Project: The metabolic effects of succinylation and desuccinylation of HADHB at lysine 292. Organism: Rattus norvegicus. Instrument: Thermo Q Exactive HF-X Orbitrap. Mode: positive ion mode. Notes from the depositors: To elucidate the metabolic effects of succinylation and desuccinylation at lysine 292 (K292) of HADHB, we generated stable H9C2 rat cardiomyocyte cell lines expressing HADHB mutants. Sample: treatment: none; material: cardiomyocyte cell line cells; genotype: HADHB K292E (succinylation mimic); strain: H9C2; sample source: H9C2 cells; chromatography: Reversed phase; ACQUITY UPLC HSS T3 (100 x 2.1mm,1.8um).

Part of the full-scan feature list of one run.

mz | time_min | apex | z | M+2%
175.890 | 6.63 | 1.6e6 | - | -
125.575 | 6.63 | 1.5e6 | - | -
833.585 | 6.63 | 1.5e6 | - | -
81.620 | 6.63 | 1.3e6 | - | -
84.398 | 6.63 | 1.2e6 | - | -
756.552 | 6.64 | 1.1e7 | 1 | -
478.295 | 6.64 | 9.5e6 | 1 | -
763.598 | 6.64 | 8.7e6 | - | -
768.579 | 6.64 | 7.5e6 | - | -
238.035 | 6.64 | 7.1e6 | - | -
807.574 | 6.64 | 6.5e6 | - | -
84.507 | 6.64 | 5.7e6 | - | -
836.616 | 6.64 | 5.5e6 | 1 | -
461.368 | 6.64 | 5.3e6 | 1 | -
460.360 | 6.64 | 4.8e6 | - | -
344.300 | 6.64 | 3.9e6 | - | -
209.153 | 6.64 | 2.7e6 | - | -
105.083 | 6.64 | 2.3e6 | - | -
757.627 | 6.64 | 1.8e6 | - | -
105.087 | 6.64 | 1.7e6 | - | -
457.311 | 6.64 | 1.7e6 | - | -
84.622 | 6.64 | 1.6e6 | - | -
177.127 | 6.64 | 1.3e6 | - | -
183.134 | 6.64 | 1.3e6 | - | -
86.953 | 6.64 | 1.2e6 | - | -
175.897 | 6.64 | 1.1e6 | - | -
675.542 | 6.65 | 7.0e6 | - | -
327.297 | 6.65 | 6.6e6 | 1 | -
802.622 | 6.65 | 6.5e6 | 1 | -
105.043 | 6.65 | 5.6e6 | - | -
745.605 | 6.65 | 5.3e6 | - | -
252.159 | 6.65 | 4.6e6 | - | -
326.292 | 6.65 | 3.9e6 | - | -
147.080 | 6.65 | 3.8e6 | - | -
566.321 | 6.65 | 3.5e6 | - | -
87.398 | 6.65 | 2.8e6 | - | -
804.551 | 6.65 | 2.7e6 | - | -
418.327 | 6.65 | 2.7e6 | - | -
939.637 | 6.65 | 2.7e6 | - | -
84.619 | 6.65 | 2.5e6 | - | -
455.378 | 6.65 | 2.4e6 | - | -
181.122 | 6.65 | 2.2e6 | - | -
125.000 | 6.65 | 2.0e6 | - | -
312.326 | 6.65 | 2.0e6 | - | -
761.672 | 6.65 | 1.8e6 | - | -
130.086 | 6.65 | 1.7e6 | - | -
97.297 | 6.65 | 1.7e6 | - | -
97.409 | 6.65 | 1.7e6 | - | -
115.087 | 6.65 | 1.6e6 | - | -
84.287 | 6.65 | 1.6e6 | - | -
136.082 | 6.65 | 1.6e6 | - | -
161.132 | 6.65 | 1.6e6 | - | -
130.082 | 6.65 | 1.5e6 | - | -
97.301 | 6.65 | 1.4e6 | - | -
81.617 | 6.65 | 1.4e6 | - | -
87.062 | 6.65 | 1.3e6 | - | -
78.505 | 6.65 | 1.3e6 | - | -
159.117 | 6.65 | 1.2e6 | - | -
270.314 | 6.67 | 1.1e7 | 1 | -
387.290 | 6.67 | 5.5e6 | 1 | -
708.546 | 6.67 | 4.9e6 | - | -
437.345 | 6.67 | 4.6e6 | - | -
84.511 | 6.67 | 2.8e6 | - | -
111.117 | 6.67 | 2.8e6 | - | -
127.112 | 6.67 | 2.4e6 | - | -
508.380 | 6.67 | 2.3e6 | - | -
224.064 | 6.67 | 2.2e6 | - | -
791.567 | 6.67 | 2.0e6 | - | -
480.346 | 6.67 | 2.0e6 | - | -
86.951 | 6.67 | 1.8e6 | - | -
190.141 | 6.67 | 1.8e6 | - | -
84.395 | 6.67 | 1.6e6 | - | -
87.510 | 6.67 | 1.4e6 | - | -
81.070 | 6.67 | 1.4e6 | - | -
87.174 | 6.67 | 1.2e6 | - | -
806.564 | 6.68 | 1.1e7 | - | -
297.082 | 6.68 | 9.2e6 | 1 | -
780.548 | 6.68 | 8.0e6 | - | -
779.572 | 6.68 | 3.1e6 | - | -
436.281 | 6.68 | 2.8e6 | - | -
818.598 | 6.68 | 2.6e6 | - | -
84.284 | 6.68 | 2.6e6 | - | -
322.077 | 6.68 | 2.5e6 | - | -
800.609 | 6.68 | 2.3e6 | - | -
692.515 | 6.68 | 2.3e6 | - | -
81.396 | 6.68 | 1.8e6 | - | -
87.401 | 6.68 | 1.8e6 | - | -
89.841 | 6.68 | 1.5e6 | - | -
127.123 | 6.68 | 1.3e6 | - | -
87.512 | 6.68 | 9.3e5 | - | -
137.096 | 6.69 | 1.1e7 | - | -
466.329 | 6.69 | 9.3e6 | - | -
834.594 | 6.69 | 6.4e6 | - | -
199.148 | 6.69 | 4.2e6 | - | -
754.535 | 6.69 | 3.9e6 | 1 | -
656.527 | 6.69 | 3.9e6 | - | -
78.173 | 6.69 | 3.4e6 | - | -
832.578 | 6.69 | 3.3e6 | - | -
189.164 | 6.69 | 3.3e6 | - | -
133.101 | 6.69 | 3.1e6 | - | -
749.587 | 6.69 | 3.0e6 | - | -
241.227 | 6.69 | 3.0e6 | - | -
147.117 | 6.69 | 1.9e6 | - | -
264.090 | 6.69 | 1.7e6 | - | -
748.514 | 6.70 | 8.9e6 | - | -
306.264 | 6.70 | 8.1e6 | - | -
289.238 | 6.70 | 7.6e6 | - | -
228.268 | 6.70 | 4.8e6 | - | -
346.332 | 6.70 | 3.3e6 | - | -
510.391 | 6.70 | 3.3e6 | - | -
558.433 | 6.70 | 3.0e6 | - | -
385.343 | 6.70 | 2.6e6 | - | -
679.506 | 6.70 | 2.5e6 | - | -
339.337 | 6.72 | 4.7e6 | - | -
377.290 | 6.72 | 4.6e6 | - | -
482.369 | 6.72 | 4.3e6 | - | -
313.275 | 6.72 | 3.8e6 | - | -
311.220 | 6.72 | 3.0e6 | - | -
280.264 | 6.72 | 2.2e6 | - | -
120.102 | 6.72 | 2.0e6 | - | -
396.331 | 6.72 | 1.7e6 | - | -
327.215 | 6.73 | 7.6e6 | - | -
355.245 | 6.73 | 5.8e6 | - | -
323.262 | 6.73 | 5.2e6 | - | -
387.213 | 6.73 | 4.8e6 | - | -
233.153 | 6.73 | 4.7e6 | - | -
424.282 | 6.73 | 4.0e6 | - | -
373.297 | 6.73 | 3.9e6 | - | -
764.558 | 6.73 | 3.2e6 | - | -
101.089 | 6.74 | 8.9e6 | - | -
425.341 | 6.74 | 6.1e6 | - | -
299.219 | 6.74 | 6.0e6 | - | -
399.270 | 6.74 | 3.8e6 | - | -
356.352 | 6.74 | 3.3e6 | - | -
705.520 | 6.74 | 3.2e6 | - | -
431.239 | 6.74 | 3.1e6 | - | -
518.324 | 6.74 | 2.4e6 | - | -
602.446 | 6.75 | 4.5e6 | - | -
286.311 | 6.75 | 3.7e6 | - | -
104.111 | 6.75 | 1.7e6 | - | -
409.316 | 6.76 | 1.1e7 | - | -
806.711 | 6.76 | 1.1e7 | - | -
475.323 | 6.76 | 6.7e6 | - | -
101.093 | 6.76 | 6.3e6 | - | -
209.139 | 6.76 | 5.0e6 | - | -
447.270 | 6.76 | 5.0e6 | - | -
523.507 | 6.78 | 1.1e7 | - | -
558.423 | 6.78 | 7.6e6 | - | -
928.878 | 6.78 | 7.5e6 | 1 | -
255.232 | 6.78 | 3.2e6 | - | -
195.123 | 6.79 | 4.8e6 | - | -
548.509 | 6.79 | 3.3e6 | - | -
339.200 | 6.79 | 3.3e6 | - | -
547.503 | 6.79 | 2.8e6 | - | -
163.075 | 6.80 | 2.6e6 | - | -
205.122 | 6.80 | 2.6e6 | - | -
135.080 | 6.80 | 2.3e6 | - | -
898.697 | 6.81 | 1.0e7 | 1 | -
518.323 | 6.81 | 8.3e6 | - | -
747.565 | 6.81 | 7.2e6 | - | -
504.307 | 6.81 | 5.2e6 | - | -
719.579 | 6.81 | 4.8e6 | - | -
124.082 | 6.81 | 4.1e6 | - | -
87.045 | 6.81 | 1.9e6 | - | -
87.398 | 6.81 | 1.9e6 | - | -
86.097 | 6.83 | 2.6e6 | - | -
98.985 | 6.83 | 2.5e6 | - | -
790.564 | 6.83 | 2.0e6 | - | -
707.596 | 6.83 | 1.8e6 | - | -
136.062 | 6.84 | 2.1e6 | - | -
369.352 | 6.84 | 2.1e6 | - | -
373.297 | 6.84 | 1.9e6 | - | -
811.678 | 6.84 | 1.9e6 | - | -
719.587 | 6.85 | 6.1e6 | - | -
271.227 | 6.85 | 3.8e6 | - | -
757.559 | 6.85 | 3.3e6 | - | -
252.051 | 6.85 | 2.7e6 | - | -
705.530 | 6.85 | 2.7e6 | - | -
722.508 | 6.85 | 2.0e6 | - | -
78.176 | 6.85 | 1.7e6 | - | -
87.401 | 6.85 | 1.6e6 | - | -
223.064 | 6.85 | 1.6e6 | - | -
128.143 | 6.85 | 1.5e6 | - | -
84.286 | 6.85 | 1.4e6 | - | -
748.511 | 6.86 | 6.2e6 | - | -
836.616 | 6.86 | 4.0e6 | 1 | -
407.386 | 6.86 | 3.7e6 | - | -
754.536 | 6.86 | 3.5e6 | - | -
302.215 | 6.86 | 3.1e6 | - | -
770.596 | 6.86 | 2.8e6 | - | -
745.594 | 6.86 | 2.7e6 | - | -
676.540 | 6.86 | 2.5e6 | - | -
296.186 | 6.86 | 2.4e6 | - | -
84.284 | 6.86 | 1.8e6 | - | -
190.142 | 6.86 | 1.6e6 | - | -
140.011 | 6.86 | 1.5e6 | - | -
735.502 | 6.86 | 1.5e6 | - | -
81.505 | 6.86 | 1.3e6 | - | -
297.242 | 6.86 | 1.2e6 | - | -
322.257 | 6.88 | 9.8e6 | 1 | -
768.579 | 6.88 | 6.9e6 | - | -
309.205 | 6.88 | 6.6e6 | - | -
433.178 | 6.88 | 5.1e6 | - | -
733.621 | 6.88 | 3.5e6 | - | -
813.618 | 6.88 | 3.1e6 | 1 | -
832.578 | 6.88 | 2.4e6 | - | -
785.659 | 6.88 | 1.6e6 | - | -
120.102 | 6.88 | 1.6e6 | - | -
371.239 | 6.89 | 9.6e6 | - | -
305.231 | 6.89 | 7.6e6 | - | -
720.552 | 6.89 | 7.4e6 | - | -
415.267 | 6.89 | 7.1e6 | 1 | -
161.096 | 6.89 | 6.9e6 | - | -
612.506 | 6.89 | 5.8e6 | - | -
558.433 | 6.89 | 3.1e6 | - | -
327.215 | 6.89 | 2.8e6 | - | -
332.332 | 6.89 | 2.5e6 | - | -
219.175 | 6.89 | 2.4e6 | - | -
789.623 | 6.90 | 9.4e6 | - | -
204.138 | 6.90 | 5.4e6 | - | -
796.586 | 6.90 | 4.3e6 | - | -
719.525 | 6.90 | 3.2e6 | - | -
295.226 | 6.90 | 2.0e6 | - | -
201.163 | 6.90 | 1.8e6 | - | -
87.510 | 6.90 | 1.2e6 | - | -
242.284 | 6.91 | 6.1e6 | - | -
794.601 | 6.91 | 4.5e6 | - | -
452.323 | 6.91 | 3.6e6 | - | -
540.408 | 6.91 | 3.3e6 | - | -
431.239 | 6.91 | 1.7e6 | - | -
412.316 | 6.91 | 1.4e6 | - | -
81.617 | 6.91 | 1.1e6 | - | -
454.339 | 6.93 | 1.0e7 | 1 | -
391.285 | 6.93 | 8.9e6 | 1 | 78
530.322 | 6.93 | 6.3e6 | 1 | -
312.325 | 6.93 | 5.1e6 | - | -
721.550 | 6.93 | 4.3e6 | - | -
692.515 | 6.93 | 2.3e6 | - | -
459.292 | 6.93 | 2.2e6 | - | -
387.213 | 6.93 | 1.5e6 | - | -
190.150 | 6.93 | 1.3e6 | - | -
670.544 | 6.94 | 1.1e7 | 1 | -
748.520 | 6.94 | 6.3e6 | - | -
331.248 | 6.94 | 4.5e6 | - | -
510.354 | 6.94 | 2.5e6 | - | -
89.060 | 6.96 | 9.5e6 | - | -
130.086 | 6.96 | 7.7e6 | - | -
229.216 | 6.96 | 6.5e6 | - | -
511.383 | 6.96 | 5.4e6 | - | -
121.093 | 6.96 | 4.5e6 | - | -
88.078 | 6.98 | 7.8e6 | - | -
94.824 | 6.98 | 5.2e6 | - | -
352.357 | 6.99 | 8.7e6 | - | -
419.261 | 6.99 | 8.6e6 | - | -
718.573 | 6.99 | 7.8e6 | - | -
83.821 | 6.99 | 7.5e6 | - | -
100.323 | 6.99 | 4.8e6 | - | -
99.335 | 6.99 | 4.7e6 | - | -
99.332 | 6.99 | 3.9e6 | - | -
84.069 | 6.99 | 3.0e6 | - | -
110.087 | 7.00 | 8.5e6 | - | -
177.112 | 7.00 | 7.7e6 | - | -
100.319 | 7.00 | 5.4e6 | - | -
111.326 | 7.00 | 3.8e6 | - | -
111.330 | 7.00 | 3.6e6 | - | -
89.316 | 7.00 | 3.3e6 | - | -
110.091 | 7.01 | 7.2e6 | - | -
94.828 | 7.01 | 3.8e6 | - | -
110.338 | 7.01 | 2.8e6 | - | -
283.175 | 7.03 | 5.3e6 | - | -
88.074 | 7.04 | 9.9e6 | - | -
443.366 | 7.04 | 6.4e6 | - | -
273.242 | 7.04 | 4.4e6 | - | -
379.248 | 7.04 | 4.1e6 | - | -
88.326 | 7.04 | 2.7e6 | - | -
707.535 | 7.05 | 5.8e6 | - | -
426.342 | 7.05 | 4.5e6 | - | -
105.111 | 7.06 | 4.8e6 | - | -
372.293 | 7.06 | 4.1e6 | - | -
242.284 | 7.06 | 3.3e6 | - | -
806.564 | 7.06 | 3.0e6 | - | -
715.574 | 7.06 | 3.0e6 | - | -
750.536 | 7.08 | 5.2e6 | - | -
724.524 | 7.08 | 4.7e6 | - | -
731.599 | 7.08 | 3.0e6 | - | -
811.604 | 7.08 | 2.9e6 | - | -
94.066 | 7.08 | 2.9e6 | - | -
80.050 | 7.08 | 2.9e6 | - | -
488.357 | 7.08 | 2.2e6 | - | -
310.285 | 7.09 | 3.3e6 | - | -
812.610 | 7.09 | 2.8e6 | - | -
780.554 | 7.09 | 1.5e6 | - | -
747.576 | 7.10 | 3.6e6 | 1 | -
280.249 | 7.10 | 3.5e6 | - | -
774.596 | 7.10 | 2.9e6 | - | -
772.586 | 7.10 | 2.8e6 | - | -
326.378 | 7.10 | 2.8e6 | - | -
748.520 | 7.10 | 2.4e6 | - | -
753.558 | 7.10 | 2.0e6 | - | -
284.293 | 7.10 | 2.0e6 | - | -
671.553 | 7.11 | 7.2e6 | 1 | -
789.610 | 7.13 | 3.3e6 | - | -
342.337 | 7.13 | 2.9e6 | - | -
128.143 | 7.13 | 1.6e6 | - | -
736.574 | 7.13 | 1.6e6 | - | -
184.073 | 7.13 | 1.3e6 | - | -
806.578 | 7.14 | 4.9e6 | 1 | -
86.097 | 7.14 | 3.4e6 | - | -
744.589 | 7.14 | 2.4e6 | - | -
330.212 | 7.14 | 1.2e6 | - | -
366.320 | 7.15 | 9.8e6 | 1 | -
719.530 | 7.15 | 6.8e6 | - | -
146.117 | 7.15 | 5.9e6 | - | -
726.538 | 7.15 | 1.1e6 | - | -
651.410 | 7.16 | 6.3e6 | - | -
349.295 | 7.16 | 3.7e6 | - | -
351.322 | 7.16 | 2.9e6 | - | -
948.716 | 7.16 | 1.9e6 | 1 | -
763.549 | 7.16 | 1.7e6 | - | -
563.353 | 7.18 | 1.1e7 | 1 | -
722.506 | 7.18 | 1.0e7 | - | -
607.381 | 7.18 | 7.7e6 | 1 | -
570.460 | 7.18 | 1.9e6 | - | -
135.603 | 7.18 | 9.7e5 | - | -
683.432 | 7.19 | 5.4e6 | 1 | -
481.375 | 7.19 | 4.5e6 | - | -
526.431 | 7.19 | 3.7e6 | - | -
482.404 | 7.19 | 3.6e6 | 1 | -
113.591 | 7.19 | 2.3e6 | - | -
699.404 | 7.19 | 2.0e6 | - | -
124.597 | 7.19 | 1.9e6 | - | -
113.595 | 7.19 | 1.7e6 | - | -
639.407 | 7.20 | 9.9e6 | 1 | -
431.277 | 7.20 | 4.5e6 | 1 | -
655.383 | 7.20 | 4.3e6 | - | -
529.373 | 7.20 | 2.3e6 | - | -
371.277 | 7.20 | 2.2e6 | - | -
438.378 | 7.20 | 2.0e6 | - | -
567.328 | 7.21 | 7.2e6 | 1 | -
611.353 | 7.21 | 6.6e6 | 1 | -
441.324 | 7.21 | 5.2e6 | 1 | -
523.300 | 7.21 | 4.5e6 | 1 | -
485.346 | 7.21 | 4.0e6 | - | -
479.277 | 7.21 | 3.6e6 | 1 | -
419.278 | 7.21 | 3.3e6 | - | -
397.293 | 7.21 | 2.1e6 | - | -
121.065 | 7.21 | 1.4e6 | - | -
616.464 | 7.21 | 1.1e6 | - | -
435.251 | 7.21 | 1.1e6 | - | -
463.303 | 7.23 | 1.1e7 | 1 | 6
486.385 | 7.23 | 2.1e6 | - | -
530.408 | 7.23 | 1.4e6 | - | -
315.180 | 7.23 | 1.1e6 | - | -
909.640 | 7.23 | 1.1e6 | - | -
904.684 | 7.24 | 1.3e6 | - | -
904.698 | 7.25 | 1.6e6 | - | -
417.377 | 7.25 | 9.3e5 | - | -
419.261 | 7.26 | 2.3e6 | - | -
593.367 | 7.26 | 9.7e5 | - | -
368.353 | 7.28 | 1.6e6 | - | -
340.320 | 7.28 | 9.2e5 | - | -
718.573 | 7.29 | 9.6e5 | - | -
746.556 | 7.30 | 1.5e6 | - | -
861.664 | 7.30 | 1.5e6 | - | -
766.579 | 7.30 | 1.3e6 | - | -
860.672 | 7.31 | 2.7e6 | - | -
865.626 | 7.31 | 1.6e6 | 1 | -
774.602 | 7.31 | 9.7e5 | - | -
648.467 | 7.31 | 9.4e5 | - | -
776.567 | 7.33 | 5.7e6 | 1 | -
816.643 | 7.33 | 4.3e6 | 1 | -
821.600 | 7.33 | 3.1e6 | 1 | -
820.602 | 7.33 | 2.3e6 | - | -
516.391 | 7.33 | 1.8e6 | - | -
472.360 | 7.33 | 1.7e6 | - | -
560.414 | 7.33 | 1.6e6 | - | -
604.444 | 7.33 | 1.2e6 | - | -
754.536 | 7.33 | 9.9e5 | 1 | -
780.554 | 7.33 | 9.3e5 | - | -
864.628 | 7.33 | 9.1e5 | - | -
737.498 | 7.34 | 3.7e6 | 1 | -
797.506 | 7.34 | 1.1e6 | - | -
649.452 | 7.35 | 1.0e7 | 1 | 9
693.475 | 7.35 | 5.5e6 | 1 | -
709.450 | 7.35 | 3.8e6 | 1 | 16
621.398 | 7.37 | 7.8e6 | 1 | 17
665.421 | 7.37 | 5.6e6 | 1 | 13
578.374 | 7.38 | 3.9e6 | 1 | -
584.472 | 7.38 | 1.9e6 | 1 | -
128.101 | 7.38 | 1.2e6 | - | -
539.416 | 7.38 | 9.7e5 | - | -
570.460 | 7.38 | 9.5e5 | - | -
139.107 | 7.38 | 8.9e5 | - | -
540.450 | 7.39 | 3.2e6 | 1 | -
495.387 | 7.39 | 3.0e6 | - | -
117.094 | 7.39 | 9.4e5 | - | -
451.363 | 7.40 | 6.7e6 | 1 | -
336.311 | 7.40 | 4.0e6 | 1 | -
319.283 | 7.40 | 3.4e6 | - | -
341.265 | 7.40 | 2.7e6 | 1 | -
